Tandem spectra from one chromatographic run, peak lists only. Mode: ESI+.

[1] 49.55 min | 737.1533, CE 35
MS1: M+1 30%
minor (below 5%) | 433.1675; 475.2479; 520.2734; 719.2466
intermediate (5-30%) | 272.1814; 489.2038; 605.2529; 651.2061
dominant (above 30% of base peak) | 271.1197; 519.1928

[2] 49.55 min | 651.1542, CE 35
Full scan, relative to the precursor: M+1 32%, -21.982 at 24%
minor (below 5%) | 475.2825
intermediate (5-30%) | 433.1229; 565.2564
dominant (above 30% of base peak) | 271.1193; 519.3023

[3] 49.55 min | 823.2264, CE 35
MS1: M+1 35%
minor (below 5%) | 475.2770; 520.2305
intermediate (5-30%) | 433.1292; 575.3033
dominant (above 30% of base peak) | 271.1035; 519.1329

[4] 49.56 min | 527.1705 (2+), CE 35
minor (below 5%) | 424.0373
intermediate (5-30%) | 311.1720; 410.2726; 444.1514; 453.8099; 489.1317; 518.1754; 743.3875
dominant (above 30% of base peak) | 453.1830; 462.1629

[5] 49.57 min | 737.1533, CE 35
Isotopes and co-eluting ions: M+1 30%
minor (below 5%) | 433.2093; 475.2408; 489.2296; 719.1475
intermediate (5-30%) | 605.2305; 651.2807
dominant (above 30% of base peak) | 271.0965; 519.2655

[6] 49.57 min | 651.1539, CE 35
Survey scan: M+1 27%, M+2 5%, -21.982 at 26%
minor (below 5%) | 403.1891; 475.2170
intermediate (5-30%) | 433.1854; 565.1519
dominant (above 30% of base peak) | 271.1093; 519.1924

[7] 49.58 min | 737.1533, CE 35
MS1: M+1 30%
minor (below 5%) | 433.1826; 475.2943; 489.2147; 520.2664
intermediate (5-30%) | 272.1532; 605.2491; 651.2045
dominant (above 30% of base peak) | 271.1187; 519.2111

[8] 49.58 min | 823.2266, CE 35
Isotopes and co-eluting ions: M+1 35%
minor (below 5%) | 475.1470; 520.1666; 557.3147; 805.4300
intermediate (5-30%) | 433.2031; 575.3227
dominant (above 30% of base peak) | 271.0980; 519.2166

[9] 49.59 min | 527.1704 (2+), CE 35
intermediate (5-30%) | 311.1332; 410.2691; 444.1880; 462.8276; 489.2519; 518.1897; 595.2375; 743.3924
dominant (above 30% of base peak) | 453.1794; 462.1686

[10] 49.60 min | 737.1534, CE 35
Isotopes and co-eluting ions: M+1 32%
minor (below 5%) | 433.1684; 489.2653
intermediate (5-30%) | 605.2166; 651.1815
dominant (above 30% of base peak) | 271.0671; 519.2298

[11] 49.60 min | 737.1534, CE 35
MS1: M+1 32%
minor (below 5%) | 433.1633; 475.1971; 489.2437; 520.2685; 606.2499
intermediate (5-30%) | 272.2023; 605.2144; 651.2019
dominant (above 30% of base peak) | 271.1125; 519.1850

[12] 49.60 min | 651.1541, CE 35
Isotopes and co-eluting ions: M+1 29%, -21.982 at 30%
minor (below 5%) | 403.1741; 475.2713; 565.2330
intermediate (5-30%) | 433.2463
dominant (above 30% of base peak) | 271.1095; 519.2134

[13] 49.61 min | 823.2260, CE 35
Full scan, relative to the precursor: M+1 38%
minor (below 5%) | 475.3065; 501.1991; 520.1404; 805.4230
intermediate (5-30%) | 433.1592; 575.3104
dominant (above 30% of base peak) | 271.1489; 519.1894

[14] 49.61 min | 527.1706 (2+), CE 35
intermediate (5-30%) | 311.1877; 410.1541; 444.3375; 453.8226; 489.1685; 518.0991; 595.2339; 743.3475
dominant (above 30% of base peak) | 453.1592; 462.1553

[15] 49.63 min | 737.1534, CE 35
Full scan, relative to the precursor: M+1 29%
minor (below 5%) | 433.2376; 489.1538; 719.1445
intermediate (5-30%) | 605.2525; 651.1553
dominant (above 30% of base peak) | 271.1148; 519.1973

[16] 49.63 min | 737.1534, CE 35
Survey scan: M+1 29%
minor (below 5%) | 433.1827; 489.2252; 520.2194; 606.2927
intermediate (5-30%) | 272.1226; 651.2001
dominant (above 30% of base peak) | 271.1082; 519.2233; 605.1906

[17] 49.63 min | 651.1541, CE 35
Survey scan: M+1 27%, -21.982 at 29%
minor (below 5%) | 403.3256; 475.2458; 565.1572
intermediate (5-30%) | 433.2249
dominant (above 30% of base peak) | 271.1083; 519.1711

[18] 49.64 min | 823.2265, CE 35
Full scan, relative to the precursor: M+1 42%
minor (below 5%) | 475.2332; 520.1839; 804.2988; 805.3292
intermediate (5-30%) | 433.2159; 575.3642
dominant (above 30% of base peak) | 271.1000; 519.1943

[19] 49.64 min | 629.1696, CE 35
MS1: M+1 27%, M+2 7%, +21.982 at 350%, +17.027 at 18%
intermediate (5-30%) | 381.1630; 499.2873; 555.1699; 563.4302; 585.0738; 591.3695; 606.6098
dominant (above 30% of base peak) | 554.3755; 610.3693; 611.4324

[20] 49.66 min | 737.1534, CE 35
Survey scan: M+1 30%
minor (below 5%) | 433.2198; 475.2836; 489.2374
intermediate (5-30%) | 651.2191
dominant (above 30% of base peak) | 271.0875; 519.1791; 605.2190

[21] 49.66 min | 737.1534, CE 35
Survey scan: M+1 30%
minor (below 5%) | 433.1460; 475.2863; 489.2806
intermediate (5-30%) | 272.2043; 520.3012; 606.2544; 651.2159
dominant (above 30% of base peak) | 271.1278; 519.2245; 605.2445

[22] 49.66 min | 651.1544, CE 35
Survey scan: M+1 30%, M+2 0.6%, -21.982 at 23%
minor (below 5%) | 403.3048; 475.2938
intermediate (5-30%) | 433.1992; 565.1968
dominant (above 30% of base peak) | 271.1092; 519.2376

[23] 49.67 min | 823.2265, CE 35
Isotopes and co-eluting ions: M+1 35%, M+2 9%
minor (below 5%) | 313.1688; 475.2789; 520.2676; 557.4579; 804.2350; 805.3256
intermediate (5-30%) | 433.1481; 575.2068
dominant (above 30% of base peak) | 271.0967; 519.2276

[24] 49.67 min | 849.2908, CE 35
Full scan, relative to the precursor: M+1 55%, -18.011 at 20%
intermediate (5-30%) | 339.1103; 670.3470; 672.6915; 801.9901; 817.3170; 836.6095; 839.7693
dominant (above 30% of base peak) | 462.3285; 830.5639; 831.4256

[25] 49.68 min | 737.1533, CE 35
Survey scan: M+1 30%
minor (below 5%) | 433.3523; 489.2805
intermediate (5-30%) | 651.3472
dominant (above 30% of base peak) | 271.1067; 519.2551; 605.2359

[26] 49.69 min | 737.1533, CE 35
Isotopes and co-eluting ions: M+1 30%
minor (below 5%) | 433.1537; 489.2153; 520.2076; 606.2827; 693.2294
intermediate (5-30%) | 272.1994; 651.1885
dominant (above 30% of base peak) | 271.1318; 519.1768; 605.2375

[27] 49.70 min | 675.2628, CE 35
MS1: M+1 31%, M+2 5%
intermediate (5-30%) | 427.2870; 459.3475; 535.2125; 630.3066; 645.8037; 657.3591
dominant (above 30% of base peak) | 271.1440; 631.3233; 654.8995; 656.6412

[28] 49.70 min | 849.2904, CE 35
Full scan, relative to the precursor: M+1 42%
dominant (above 30% of base peak) | 270.8838; 537.4545; 655.1876; 673.2974; 678.8487; 774.2889; 782.6938; 787.2223; 830.4003; 831.3975

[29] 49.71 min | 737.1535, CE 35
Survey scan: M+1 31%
minor (below 5%) | 433.2038; 489.2301
intermediate (5-30%) | 519.1708; 651.2390
dominant (above 30% of base peak) | 271.0882; 605.2177

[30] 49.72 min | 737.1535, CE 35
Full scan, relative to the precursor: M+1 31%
minor (below 5%) | 272.1275; 433.2115; 489.2624; 520.2618; 561.2216; 606.2141
intermediate (5-30%) | 651.2029
dominant (above 30% of base peak) | 271.1418; 519.1991; 605.2444

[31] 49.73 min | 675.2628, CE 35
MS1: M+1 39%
intermediate (5-30%) | 409.2343; 427.2139; 466.6800; 499.1831
dominant (above 30% of base peak) | 547.0005; 614.7428; 628.4076; 642.3463; 656.3441; 657.5318

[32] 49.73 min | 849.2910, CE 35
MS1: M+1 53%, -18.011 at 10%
intermediate (5-30%) | 582.8027
dominant (above 30% of base peak) | 519.4291; 753.3505; 805.5272; 816.4394; 819.3317; 830.6793; 831.4589; 834.3707; 837.8391

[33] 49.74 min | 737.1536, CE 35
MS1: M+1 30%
minor (below 5%) | 489.2727; 693.3323
intermediate (5-30%) | 519.1766; 651.1538
dominant (above 30% of base peak) | 271.1045; 605.2557

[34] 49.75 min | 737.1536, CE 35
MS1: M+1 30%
minor (below 5%) | 403.2079; 433.1509; 489.1895; 520.2339
intermediate (5-30%) | 272.1154; 519.2574; 606.3085; 651.1876
dominant (above 30% of base peak) | 271.1188; 605.2438

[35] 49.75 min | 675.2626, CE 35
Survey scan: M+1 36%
dominant (above 30% of base peak) | 293.2341; 404.9860; 513.3140; 610.8151; 614.7337; 619.8814; 631.3911; 639.5956; 656.6230; 657.4457

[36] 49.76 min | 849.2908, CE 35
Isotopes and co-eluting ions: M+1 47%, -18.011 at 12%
dominant (above 30% of base peak) | 427.6531; 519.5386; 668.9733; 687.3515; 714.1890; 717.2689; 719.4485; 817.9410; 830.5668; 831.3737

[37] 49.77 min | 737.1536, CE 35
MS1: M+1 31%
minor (below 5%) | 403.2712
intermediate (5-30%) | 519.2521; 651.2558
dominant (above 30% of base peak) | 271.1713; 605.2822

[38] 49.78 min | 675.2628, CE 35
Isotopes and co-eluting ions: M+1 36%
intermediate (5-30%) | 481.5635; 524.1494; 545.4147; 589.5906; 610.0358; 615.0872; 629.3410; 647.2900
dominant (above 30% of base peak) | 656.2529; 657.3810

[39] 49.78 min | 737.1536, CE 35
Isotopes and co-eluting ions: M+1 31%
minor (below 5%) | 403.1931; 520.2474; 561.2007
intermediate (5-30%) | 272.2107; 519.2112; 606.1688; 651.2205
dominant (above 30% of base peak) | 271.1174; 605.2173

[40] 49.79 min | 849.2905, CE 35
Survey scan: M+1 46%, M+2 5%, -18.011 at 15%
dominant (above 30% of base peak) | 271.0457; 658.1541; 687.2011; 696.8777; 800.4620; 828.3549; 829.1735; 830.3435; 831.2742; 831.8862

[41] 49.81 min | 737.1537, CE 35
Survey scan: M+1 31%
minor (below 5%) | 403.2706; 561.1793; 587.1805; 719.1450
intermediate (5-30%) | 519.2720; 651.2665
dominant (above 30% of base peak) | 271.0876; 605.2888

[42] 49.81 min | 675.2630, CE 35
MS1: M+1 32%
intermediate (5-30%) | 291.1264; 588.2892; 644.9304; 660.2762
dominant (above 30% of base peak) | 271.2365; 545.2592; 610.3339; 638.5457; 656.7744; 657.4927

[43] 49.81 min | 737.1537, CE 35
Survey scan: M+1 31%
minor (below 5%) | 403.2253; 489.2346; 520.2507; 561.1954
intermediate (5-30%) | 272.2155; 519.1942; 606.1699; 651.1840
dominant (above 30% of base peak) | 271.1194; 605.2330

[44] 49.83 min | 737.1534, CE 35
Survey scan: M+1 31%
minor (below 5%) | 489.2407; 561.2775; 651.1436
intermediate (5-30%) | 519.2761
dominant (above 30% of base peak) | 271.1006; 605.2840

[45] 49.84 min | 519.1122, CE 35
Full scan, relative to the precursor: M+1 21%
minor (below 5%) | 475.1531; 501.0887
intermediate (5-30%) | 433.2082
dominant (above 30% of base peak) | 271.1103

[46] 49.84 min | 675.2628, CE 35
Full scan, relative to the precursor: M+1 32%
intermediate (5-30%) | 427.7321; 483.3087; 513.3901; 527.5550; 545.1570; 551.4183; 570.3100; 615.0315
dominant (above 30% of base peak) | 639.2127; 657.4309

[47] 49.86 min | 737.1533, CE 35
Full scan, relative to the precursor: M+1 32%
minor (below 5%) | 403.1957; 489.3818; 561.2637
intermediate (5-30%) | 519.2494; 651.2130
dominant (above 30% of base peak) | 271.0915; 605.2210

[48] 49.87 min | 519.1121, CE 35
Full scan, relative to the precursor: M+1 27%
minor (below 5%) | 475.2419; 501.1605
intermediate (5-30%) | 433.0928
dominant (above 30% of base peak) | 271.0900

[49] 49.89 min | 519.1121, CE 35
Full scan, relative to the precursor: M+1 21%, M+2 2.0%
minor (below 5%) | 475.2438; 501.1924
intermediate (5-30%) | 433.2293
dominant (above 30% of base peak) | 271.0956

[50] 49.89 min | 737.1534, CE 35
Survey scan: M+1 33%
minor (below 5%) | 403.2223; 561.3013
intermediate (5-30%) | 519.1678; 651.1170
dominant (above 30% of base peak) | 271.0912; 605.1966

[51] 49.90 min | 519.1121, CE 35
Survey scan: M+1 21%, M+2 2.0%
minor (below 5%) | 475.2531; 501.1692
intermediate (5-30%) | 433.1412; 434.2474
dominant (above 30% of base peak) | 271.0818; 272.1794

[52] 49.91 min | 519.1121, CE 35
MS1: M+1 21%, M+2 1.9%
minor (below 5%) | 475.2947; 501.1550
intermediate (5-30%) | 433.1266
dominant (above 30% of base peak) | 271.1284

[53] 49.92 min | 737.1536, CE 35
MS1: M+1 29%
minor (below 5%) | 403.2464; 561.2126; 651.2106
intermediate (5-30%) | 519.2637
dominant (above 30% of base peak) | 271.1000; 605.2234

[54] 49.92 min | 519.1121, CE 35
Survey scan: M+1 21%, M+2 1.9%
minor (below 5%) | 475.2212; 501.1832
intermediate (5-30%) | 272.1259; 433.1422; 434.1835
dominant (above 30% of base peak) | 271.1104

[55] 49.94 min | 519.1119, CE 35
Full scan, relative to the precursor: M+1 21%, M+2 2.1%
minor (below 5%) | 475.2249; 501.2189
intermediate (5-30%) | 433.1524
dominant (above 30% of base peak) | 271.1354

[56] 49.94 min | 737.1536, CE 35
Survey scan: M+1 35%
minor (below 5%) | 403.2502; 651.2057
intermediate (5-30%) | 519.2682; 561.2172
dominant (above 30% of base peak) | 271.1738; 605.2475

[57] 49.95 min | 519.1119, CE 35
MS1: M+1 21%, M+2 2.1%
minor (below 5%) | 475.1741; 501.2256
intermediate (5-30%) | 272.1076; 433.1371; 434.1514
dominant (above 30% of base peak) | 271.1382

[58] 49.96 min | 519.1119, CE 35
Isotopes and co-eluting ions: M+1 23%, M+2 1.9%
minor (below 5%) | 475.1630; 501.2735
intermediate (5-30%) | 433.1406
dominant (above 30% of base peak) | 271.1049

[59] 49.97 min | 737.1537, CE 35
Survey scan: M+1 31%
minor (below 5%) | 403.2745; 651.1693
intermediate (5-30%) | 519.1827; 561.2077
dominant (above 30% of base peak) | 271.1246; 605.3121

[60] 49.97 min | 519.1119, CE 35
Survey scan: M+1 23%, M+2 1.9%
minor (below 5%) | 475.2101; 501.1386
intermediate (5-30%) | 272.1210; 433.1577; 434.2116
dominant (above 30% of base peak) | 271.1108

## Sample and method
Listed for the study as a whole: Petroselinum crispum, blank sample
Acquired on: LTQ-FT (Thermo Fisher Scientific)
Run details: tissue: root; treatment: cultivation shelf grown, 15N labeled; organism: Petroselinum crispum
Project: LC-MS analysis of parsley
